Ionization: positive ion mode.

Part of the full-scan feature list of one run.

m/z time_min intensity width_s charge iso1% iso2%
651.641 16.27 7.2e1 10 - - -
625.621 16.27 6.5e1 4 - - -
644.475 16.27 5.9e1 7 - - -
368.304 16.27 5.5e1 6 - - -
702.667 16.27 5.2e1 6 - - -
486.486 16.27 5.1e1 4 - - -
788.588 16.27 4.5e1 7 - - -
533.464 16.28 1.3e2 8 - - -
450.396 16.28 1.0e2 14 - - -
473.360 16.28 9.8e1 23 - - -
631.581 16.28 9.7e1 6 - - -
422.366 16.28 7.7e1 13 - - -
489.329 16.28 6.7e1 5 - - -
460.373 16.28 6.6e1 3 - - -
394.338 16.28 6.3e1 11 - - -
349.286 16.28 4.5e1 10 - - -
681.671 16.28 3.7e1 4 - - -
413.380 16.28 3.6e1 3 - - -
322.294 16.28 3.6e1 6 - - -
395.339 16.28 3.5e1 4 - - -
461.258 16.28 3.4e1 3 - - -
341.279 16.28 3.3e1 5 - - -
603.538 16.29 1.4e2 5 - - -
595.576 16.29 1.3e2 5 - - -
498.392 16.29 1.3e2 27 - - -
517.432 16.29 1.0e2 8 - - -
450.390 16.29 9.4e1 7 - - -
451.391 16.29 9.3e1 6 - - -
425.366 16.29 8.6e1 3 - - -
377.291 16.29 8.5e1 5 - - -
688.653 16.29 8.3e1 7 - - -
659.605 16.29 6.9e1 6 - - -
336.310 16.29 6.5e1 4 - - -
719.418 16.29 6.1e1 3 - - -
720.673 16.29 5.5e1 3 - - -
969.654 16.29 5.0e1 6 - - -
186.981 16.29 4.9e1 6 - - -
791.559 16.29 4.2e1 6 - - -
658.609 16.30 1.1e2 42 - - -
678.657 16.30 1.0e2 7 - - -
497.473 16.30 1.0e2 12 - - -
461.372 16.30 1.0e2 35 - - -
690.669 16.30 8.1e1 14 - - -
527.518 16.30 7.6e1 6 - - -
704.679 16.30 7.0e1 3 - - -
595.468 16.30 4.2e1 3 - - -
678.236 16.30 3.3e1 4 - - -
401.282 16.30 1.5e2 36 1 32 25
642.558 16.30 1.4e2 4 - - -
547.483 16.30 1.3e2 7 - - -
513.399 16.30 8.6e1 5 - - -
540.425 16.30 7.4e1 9 - - -
367.303 16.30 7.1e1 9 - - -
556.570 16.30 6.3e1 10 - - -
964.688 16.30 5.4e1 4 - - -
730.702 16.30 4.4e1 11 - - -
382.336 16.30 3.8e1 5 - - -
184.987 16.31 1.0e2 16 - - -
499.387 16.31 8.8e1 11 - - -
541.434 16.31 7.6e1 4 - - -
354.286 16.31 6.0e1 10 - - -
598.617 16.31 5.5e1 5 - - -
393.313 16.31 5.1e1 4 - - -
698.609 16.32 9.6e1 7 - - -
146.982 16.32 8.5e1 35 - - -
672.625 16.32 8.4e1 5 - - -
365.282 16.32 5.3e1 13 - - -
706.707 16.32 4.9e1 4 - - -
521.468 16.33 1.6e2 38 - - -
589.532 16.33 1.4e2 8 - - -
660.625 16.33 1.3e2 4 - - -
633.596 16.33 1.0e2 6 - - -
470.456 16.33 9.2e1 13 - - -
688.643 16.33 8.4e1 5 1 67 -
456.435 16.33 8.1e1 5 - - -
488.404 16.33 7.9e1 3 - - -
273.166 16.33 7.9e1 21 - - -
686.643 16.33 6.4e1 4 - - -
486.497 16.33 4.5e1 7 - - -
431.327 16.33 4.2e1 9 - - -
667.672 16.33 3.8e1 4 - - -
609.598 16.34 1.3e2 17 - - -
925.629 16.34 1.1e2 6 - - -
503.412 16.34 1.0e2 5 - - -
481.437 16.34 9.9e1 13 - - -
463.384 16.34 9.5e1 10 - - -
682.603 16.34 7.5e1 10 - - -
665.654 16.34 5.5e1 6 - - -
338.335 16.34 5.3e1 8 - - -
730.679 16.34 4.1e1 3 - - -
941.594 16.34 3.9e1 4 - - -
705.500 16.34 3.8e1 5 - - -
920.669 16.35 1.3e2 8 1 66 -
621.591 16.35 1.2e2 11 - - -
645.588 16.35 8.4e1 5 - - -
700.542 16.35 6.9e1 6 - - -
542.552 16.35 6.3e1 6 - - -
434.362 16.35 6.2e1 29 - - -
669.568 16.35 6.0e1 3 - - -
660.469 16.35 5.6e1 4 - - -
413.271 16.35 3.9e1 6 - - -
703.672 16.35 3.7e1 8 - - -
478.421 16.35 1.3e2 8 - - -
670.579 16.35 1.1e2 3 - - -
925.612 16.35 1.1e2 6 - - -
631.572 16.35 1.1e2 6 - - -
459.349 16.35 1.0e2 4 - - -
517.438 16.35 9.4e1 5 - - -
439.384 16.35 8.4e1 3 - - -
682.610 16.35 7.2e1 5 - - -
392.305 16.35 5.3e1 5 - - -
934.684 16.35 5.3e1 4 - - -
406.339 16.35 4.1e1 5 - - -
584.489 16.36 1.2e2 10 - - -
533.474 16.36 1.2e2 6 - - -
633.587 16.36 1.1e2 4 - - -
487.372 16.36 1.0e2 9 - - -
668.592 16.36 1.0e2 14 - - -
501.395 16.36 8.7e1 5 - - -
583.475 16.36 7.8e1 4 - - -
663.640 16.36 7.4e1 12 - - -
703.543 16.36 7.4e1 7 - - -
693.672 16.36 6.5e1 2 - - -
569.452 16.36 5.9e1 4 - - -
747.551 16.36 5.7e1 5 - - -
444.341 16.36 4.8e1 6 - - -
403.300 16.36 4.6e1 3 - - -
530.449 16.37 1.3e2 13 - - -
702.516 16.37 1.0e2 6 - - -
690.659 16.37 9.4e1 5 - - -
448.370 16.37 8.1e1 2 - - -
474.382 16.37 8.0e1 4 - - -
680.682 16.37 7.0e1 9 - - -
422.360 16.37 6.6e1 3 - - -
378.305 16.37 5.0e1 6 - - -
368.300 16.37 4.9e1 6 - - -
756.607 16.37 3.9e1 7 - - -
511.489 16.38 1.2e2 18 - - -
623.597 16.38 1.2e2 5 - - -
476.410 16.38 9.6e1 8 - - -
366.313 16.38 9.4e1 13 - - -
890.657 16.38 6.7e1 4 - - -
427.379 16.38 6.0e1 6 - - -
412.369 16.38 5.6e1 6 - - -
486.378 16.38 4.9e1 4 - - -
663.436 16.38 4.4e1 6 - - -
556.446 16.39 1.5e2 10 - - -
881.593 16.39 1.4e2 5 1 62 32
519.449 16.39 1.1e2 3 - - -
627.539 16.39 9.7e1 4 - - -
411.348 16.39 7.0e1 8 - - -
419.335 16.39 6.1e1 5 - - -
528.547 16.39 4.7e1 6 - - -
186.984 16.39 3.8e1 8 - - -
612.514 16.40 1.3e2 8 - - -
664.651 16.40 1.1e2 20 - - -
490.421 16.40 1.1e2 25 - - -
676.652 16.40 1.1e2 15 - - -
569.569 16.40 9.2e1 30 - - -
195.126 16.40 3.9e1 5 - - -
586.510 16.41 1.5e2 6 - - -
579.552 16.41 1.5e2 6 - - -
512.402 16.41 1.2e2 55 - - -
527.423 16.41 9.0e1 3 - - -
435.359 16.41 8.8e1 11 - - -
461.374 16.41 7.2e1 3 - - -
460.367 16.41 7.1e1 5 - - -
500.410 16.41 6.2e1 3 - - -
511.386 16.41 5.1e1 14 - - -
847.632 16.41 3.9e1 4 - - -
484.475 16.41 9.4e1 5 - - -
853.537 16.41 6.4e1 7 - - -
691.636 16.41 6.4e1 4 - - -
457.348 16.41 5.7e1 4 - - -
570.589 16.41 5.2e1 8 - - -
688.493 16.41 5.1e1 4 - - -
730.692 16.41 4.3e1 6 - - -
754.652 16.41 4.2e1 4 - - -
644.596 16.42 1.4e2 8 - - -
660.621 16.42 1.3e2 11 1 60 -
603.548 16.42 1.2e2 8 - - -
585.493 16.42 1.0e2 12 - - -
451.391 16.42 9.5e1 8 - - -
527.517 16.42 7.1e1 4 - - -
419.329 16.42 6.2e1 4 - - -
381.317 16.42 5.5e1 11 - - -
371.279 16.42 5.5e1 4 - - -
442.425 16.42 5.2e1 4 - - -
349.284 16.42 4.4e1 4 - - -
670.574 16.43 1.4e2 5 - - -
441.356 16.43 1.4e2 13 - - -
619.577 16.43 1.3e2 18 - - -
559.474 16.43 1.2e2 12 - - -
495.453 16.43 1.0e2 13 - - -
802.603 16.43 8.1e1 7 - - -
470.465 16.43 7.5e1 7 - - -
686.511 16.43 6.6e1 4 - - -
755.641 16.43 5.5e1 6 - - -
525.399 16.43 5.4e1 5 - - -
723.619 16.43 3.9e1 4 - - -
